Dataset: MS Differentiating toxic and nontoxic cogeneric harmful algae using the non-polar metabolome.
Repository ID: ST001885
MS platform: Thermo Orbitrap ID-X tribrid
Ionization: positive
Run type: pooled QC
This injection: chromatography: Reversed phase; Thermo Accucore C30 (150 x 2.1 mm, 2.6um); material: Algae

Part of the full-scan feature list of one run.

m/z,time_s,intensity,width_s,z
761.677,322,6.5e5,7,1
951.690,322,6.2e5,18,-
632.561,323,2.1e6,4,1
719.594,323,1.2e6,4,1
613.624,323,1.1e6,4,1
564.535,323,1.1e6,4,1
646.577,323,8.4e5,5,1
714.521,323,5.8e5,4,1
731.484,323,5.5e5,6,1
289.216,323,4.6e6,5,1
679.470,323,1.3e6,7,1
924.693,323,1.3e6,4,1
627.640,323,5.6e5,4,1
685.552,324,1.1e6,3,-
385.274,324,8.4e5,8,-
735.661,324,7.4e5,5,1
702.547,324,5.8e5,5,1
623.504,324,3.9e6,4,1
1299.047,324,1.9e6,5,1
1010.289,324,7.0e5,12,-
173.449,324,6.6e5,3,-
924.525,325,2.6e6,5,-
311.237,325,7.3e5,6,-
1589.024,325,6.1e5,4,1
907.522,325,3.4e6,5,-
928.533,325,3.0e6,5,1
632.525,325,1.8e6,6,1
1012.637,325,1.7e6,5,1
1566.039,325,1.5e6,4,1
1026.653,325,1.1e6,6,1
947.514,325,1.0e6,4,-
800.625,325,8.7e5,5,1
962.708,325,8.6e5,4,-
1851.059,325,8.2e5,3,1
392.288,325,6.6e5,33,-
848.640,325,5.4e5,6,1
173.448,326,5.9e5,6,-
992.698,326,5.8e5,9,1
779.565,327,1.6e6,5,1
860.661,327,6.0e5,6,1
649.519,327,1.6e6,4,1
782.593,327,1.3e6,5,1
868.535,327,1.2e6,4,1
1325.063,327,1.1e6,4,1
968.698,327,7.5e5,9,1
948.518,327,5.5e5,6,-
1330.018,328,4.3e6,4,1
667.530,328,3.6e6,5,1
339.289,328,2.2e6,5,1
452.483,328,1.9e6,6,1
923.553,328,1.8e6,4,1
948.671,328,1.3e6,10,1
693.614,328,1.2e6,4,1
705.486,328,1.2e6,5,-
939.548,328,6.6e5,4,1
1592.055,328,6.4e5,3,1
846.624,328,6.2e5,8,1
936.692,328,5.6e5,6,1
728.563,328,5.3e5,4,-
711.567,328,1.1e6,4,1
1351.079,328,6.4e5,4,1
1356.034,329,2.2e6,5,1
719.630,329,8.0e5,6,1
886.677,329,1.8e6,4,1
970.771,329,1.1e6,4,1
918.682,329,6.2e5,6,1
914.708,329,5.6e5,5,1
1012.724,330,2.2e6,4,1
956.755,330,1.0e6,5,1
1082.802,330,1.8e6,4,1
1096.817,330,1.0e6,5,1
1040.755,330,7.4e5,5,1
593.457,331,3.6e6,4,1
838.635,331,2.8e6,5,1
615.438,331,8.4e5,6,1
815.559,332,3.1e6,5,1
638.514,332,1.0e6,5,1
910.677,332,9.0e5,6,1
938.708,332,5.7e5,6,-
980.755,332,7.8e5,5,1
478.389,333,1.8e6,9,1
792.575,333,7.5e5,6,1
616.530,334,6.6e5,6,1
818.591,334,4.4e6,6,1
733.609,334,1.0e6,5,1
922.291,334,7.0e5,5,1
413.266,335,7.8e5,8,1
536.613,336,1.3e6,4,1
924.556,336,5.4e5,6,1
563.465,337,4.5e6,4,1
1103.940,337,4.0e6,3,1
523.472,337,5.8e5,4,1
558.509,337,1.7e6,4,1
503.491,338,6.4e5,8,-
1129.956,339,3.0e6,4,1
588.499,339,6.5e5,17,1
569.617,339,2.4e6,4,-
998.667,339,6.9e5,4,1
1125.000,339,6.3e5,3,1
315.232,339,5.5e5,10,-
1151.016,340,9.1e5,4,1
871.786,340,5.6e5,7,-
549.488,340,1.8e6,4,1
1048.000,340,6.6e5,4,1
527.570,340,5.7e5,7,-
994.713,341,6.9e5,7,1
1069.982,341,6.2e5,5,1
800.604,341,5.8e5,3,1
832.607,341,1.5e6,5,1
962.011,341,1.0e6,6,1
1056.276,341,9.9e5,5,-
657.468,341,5.4e5,6,1
715.527,342,1.7e6,5,1
1057.277,342,1.1e6,4,1
1205.987,342,8.0e5,3,1
1064.707,342,6.5e5,4,1
608.645,342,6.5e5,4,1
920.697,342,5.9e5,6,1
1042.792,342,5.7e5,6,1
507.525,343,2.2e6,4,1
526.567,343,1.3e6,8,-
738.603,343,7.4e5,4,1
693.614,343,6.2e5,4,1
554.598,343,5.5e5,7,1
634.541,343,3.5e6,6,1
1248.376,343,3.5e6,4,1
665.512,343,2.7e6,4,1
1247.356,343,2.2e6,3,1
639.496,343,1.3e6,4,1
594.630,343,1.1e6,4,1
1225.300,343,7.8e5,3,1
665.533,343,5.5e5,3,1
1232.002,343,5.4e5,4,1
849.517,344,3.1e6,4,1
988.724,344,3.1e6,4,1
733.609,344,2.8e6,7,1
1058.802,344,2.4e6,4,1
1072.817,344,1.8e6,4,1
755.591,344,1.6e6,4,1
1016.755,344,1.2e6,4,1
688.588,344,7.5e5,6,1
643.530,344,6.1e5,4,1
778.667,344,9.5e5,4,1
820.714,344,9.0e5,4,1
1420.049,344,8.2e5,3,1
937.625,344,6.8e5,4,1
936.622,344,6.5e5,4,-
950.637,344,5.3e5,4,1
907.522,346,4.5e6,5,1
766.577,346,2.0e6,7,1
982.771,346,6.6e5,5,1
938.541,346,3.5e6,5,-
961.530,346,2.6e6,6,1
924.729,346,1.4e6,7,1
1878.088,346,9.1e5,4,1
707.594,346,6.9e5,7,1
686.572,347,2.2e6,4,1
1038.739,348,4.3e6,4,1
1122.833,348,3.4e6,4,1
1066.770,348,2.5e6,4,1
1043.695,349,1.2e6,4,1
566.551,349,1.0e6,6,1
649.517,350,2.5e6,5,1
672.593,350,1.9e6,5,1
610.577,351,1.0e6,5,1
786.253,351,9.9e5,4,1
762.216,351,9.3e5,4,1
614.514,351,6.8e5,5,-
568.530,352,1.7e6,6,1
523.472,352,1.4e6,4,1
785.233,352,1.2e6,4,1
540.499,352,7.3e5,5,1
1208.003,353,1.4e6,4,1
984.606,353,1.1e6,4,1
545.454,353,7.1e5,5,1
615.496,353,3.6e6,5,1
1028.659,353,7.2e5,6,-
974.539,353,6.6e5,4,1
575.503,353,6.2e5,5,1
507.525,353,5.7e5,5,1
594.630,353,5.6e5,4,1
436.342,355,1.3e6,48,1
636.556,356,1.4e6,4,1
1083.287,356,1.2e6,4,1
1084.307,357,7.0e5,4,1
762.603,358,9.0e5,5,1
958.771,359,2.7e6,4,1
972.786,359,1.7e6,4,1
888.693,359,1.4e6,5,1
916.724,359,1.2e6,4,1
893.648,359,6.7e5,5,1
660.556,361,9.1e5,6,1
629.550,362,1.0e6,5,1
951.584,362,5.7e5,5,1
1056.276,362,2.6e6,8,1
351.253,362,5.4e5,10,1
1084.839,364,1.1e6,4,1
1022.802,364,3.4e6,6,1
982.771,364,7.0e5,6,1
642.546,364,5.5e5,5,1
938.708,365,3.5e6,6,1
966.739,365,2.7e6,6,1
943.663,365,1.5e6,6,1
614.514,365,6.9e5,6,1
610.541,367,8.5e5,7,1
1280.075,367,1.1e6,4,1
590.548,369,7.5e5,4,1
918.682,370,9.2e5,12,1
666.687,371,3.1e6,4,1
652.672,371,3.1e6,6,1
832.607,371,1.2e6,5,1
610.625,371,1.2e6,6,1
820.607,371,7.7e5,4,1
1057.686,371,5.5e5,6,1
966.572,371,2.5e6,5,-
989.561,371,1.2e6,5,1
1404.913,371,8.1e5,4,1
907.522,372,9.3e5,5,1
996.309,372,5.5e5,5,1
636.556,372,1.4e6,5,1
952.724,372,8.4e5,5,1
980.755,372,7.4e5,5,1
957.679,372,7.0e5,5,1
830.687,373,7.3e5,5,1
844.703,373,6.0e5,4,1
594.546,373,5.5e5,4,-
760.609,374,7.3e5,4,1
910.713,374,1.6e6,6,1
1322.395,375,1.9e6,4,1
1321.375,375,1.5e6,5,1
1066.722,375,6.5e5,5,1
1060.818,377,1.1e6,4,1
1074.833,377,6.4e5,5,1
990.739,377,7.4e5,5,1
1046.744,378,5.3e5,19,1
925.488,378,2.1e6,4,1
965.481,378,6.4e5,4,1
959.493,379,1.6e6,4,1
712.588,379,1.4e6,5,1
714.603,379,1.3e6,6,1
1030.603,379,7.9e5,4,1
894.718,379,6.6e5,4,1
908.755,380,3.3e6,4,1
691.527,380,2.9e6,5,1
984.786,380,2.3e6,4,1
838.677,380,2.2e6,4,1
922.771,380,2.1e6,4,1
914.708,380,1.9e6,4,1
998.802,380,1.6e6,4,1
866.708,380,1.3e6,4,1
880.703,380,1.2e6,4,1
942.739,380,1.0e6,4,1
810.625,380,9.6e5,4,1
644.561,380,1.9e6,4,1
843.632,380,6.5e5,4,1
906.718,380,6.0e5,4,-
940.723,381,8.0e5,3,1
1008.786,381,1.6e6,5,1
900.729,381,1.1e6,4,1
660.556,381,8.4e5,6,1
938.708,382,1.3e6,5,1
1022.802,382,1.0e6,5,1
966.739,382,8.6e5,5,1
747.625,382,8.6e5,6,1
480.514,382,7.3e5,5,1
1048.818,382,7.6e5,4,1
1034.802,383,1.2e6,5,1
964.724,383,1.1e6,5,1
992.755,383,5.7e5,4,1
1166.787,383,6.5e5,5,1
906.661,384,2.7e6,4,1
883.585,384,1.5e6,4,1
948.708,384,8.3e5,4,1
672.593,384,8.2e5,5,1
962.724,384,5.7e5,3,1
842.687,384,5.5e5,4,1
1070.823,385,1.0e6,5,1
866.630,385,9.2e5,4,1
989.561,385,7.1e5,3,1
1054.684,385,2.7e6,4,1
1092.738,385,2.4e6,3,1
1068.700,385,2.0e6,4,1
970.580,385,1.1e6,3,1
966.572,385,1.1e6,5,-
911.745,385,7.1e5,4,1
1157.306,386,9.4e5,4,1
880.723,386,5.7e5,3,1
697.585,386,1.2e6,4,1
762.709,386,9.3e5,4,1
852.692,386,9.0e5,4,1
720.662,386,6.7e5,4,1
857.648,386,6.5e5,4,1
859.252,387,3.8e6,3,1
860.272,387,1.9e6,3,1
883.664,387,8.9e5,3,1
878.708,387,7.9e5,5,1
788.724,387,5.6e5,4,1
1160.003,387,4.1e6,3,1
675.604,387,2.6e6,5,1
723.601,387,1.2e6,4,1
854.630,387,1.1e6,5,1
413.266,387,8.4e5,20,1
1094.754,387,7.6e5,4,1
586.541,388,4.4e6,4,1
701.619,388,3.0e6,4,1
551.503,388,1.1e6,3,1
872.698,388,9.9e5,6,1
960.786,388,9.3e5,4,1
920.698,388,9.2e5,8,1
1155.047,388,8.1e5,3,1
1066.755,388,5.7e5,4,1
1354.367,388,5.4e5,3,1
890.708,388,2.0e6,3,1
904.703,388,9.7e5,8,-
595.530,388,5.5e5,3,-
1006.749,388,5.4e5,9,1
577.519,389,3.7e6,3,1
1181.063,389,2.1e6,3,1
371.316,389,1.7e6,6,1
313.274,389,1.1e6,4,1
1104.063,389,1.1e6,3,1
896.698,389,7.2e5,6,1
640.588,389,6.7e5,3,1
564.644,389,6.7e5,4,1
1207.079,390,3.7e6,3,1
610.661,390,3.0e6,4,1
940.724,390,2.5e6,4,1
922.714,390,2.3e6,9,1
902.687,390,1.3e6,8,-
947.716,390,1.0e6,15,1
542.514,390,9.8e5,3,1
339.289,390,8.8e5,3,-
917.728,390,7.0e5,3,-
685.499,390,6.1e5,4,1
633.486,390,5.4e5,3,-
743.559,390,2.4e6,4,1
1010.802,390,1.2e6,3,1
525.488,390,8.7e5,4,1
736.609,390,8.4e5,4,1
1158.326,390,8.3e5,3,1
766.635,390,7.4e5,4,1
1024.818,390,6.9e5,5,1
1338.081,390,5.3e5,3,1
643.527,391,1.4e6,3,1
1238.050,391,1.2e6,3,1
903.563,391,1.0e6,4,-
1157.306,391,7.1e5,3,-
612.593,391,6.7e5,3,1
974.744,391,6.3e5,5,1
927.669,391,6.3e5,7,-
638.572,391,4.5e6,3,1
535.556,391,1.4e6,3,1
648.593,391,1.3e6,4,1
903.691,391,8.8e5,8,-
622.661,391,6.4e5,4,1
688.609,391,6.1e5,4,1
954.718,391,5.9e5,7,1
636.677,391,5.4e5,3,1
662.572,392,2.7e6,4,1
864.693,392,9.4e5,7,1
769.574,392,7.8e5,4,1
838.677,392,6.0e5,4,1
948.786,392,5.7e5,5,1
895.621,392,2.2e6,4,1
918.698,392,1.7e6,3,1
934.770,392,1.1e6,4,1
856.703,392,9.2e5,4,1
881.627,392,5.6e5,4,1
1396.414,393,1.5e6,4,-
1372.832,393,7.2e5,4,1
1397.415,393,2.4e6,3,1
1395.393,393,1.8e6,4,1
1254.866,393,1.4e6,4,1
1438.461,393,7.3e5,3,1
840.671,394,8.5e5,4,1
950.723,395,2.8e6,3,1
964.739,395,1.9e6,3,1
826.713,395,1.7e6,4,1
868.645,395,1.5e6,3,1
1355.806,395,1.1e6,4,1
1070.328,395,7.7e5,3,1
907.656,395,6.4e5,4,1
675.604,395,6.4e5,4,1
978.776,395,6.2e5,5,1
1121.726,395,5.5e5,3,1
973.509,395,5.3e5,3,1
885.601,395,3.2e6,4,1
726.640,395,1.3e6,4,1
906.718,395,1.3e6,5,-
892.645,395,1.3e6,3,1
852.672,395,6.3e5,4,1
932.695,396,5.5e5,4,1
1000.817,396,4.0e6,3,1
804.614,396,3.8e6,3,1
921.679,396,1.4e6,3,1
703.564,396,1.4e6,4,1
856.645,396,7.8e5,4,1
762.625,396,7.7e5,6,1
1142.787,396,7.1e5,3,1
832.645,396,5.6e5,3,-
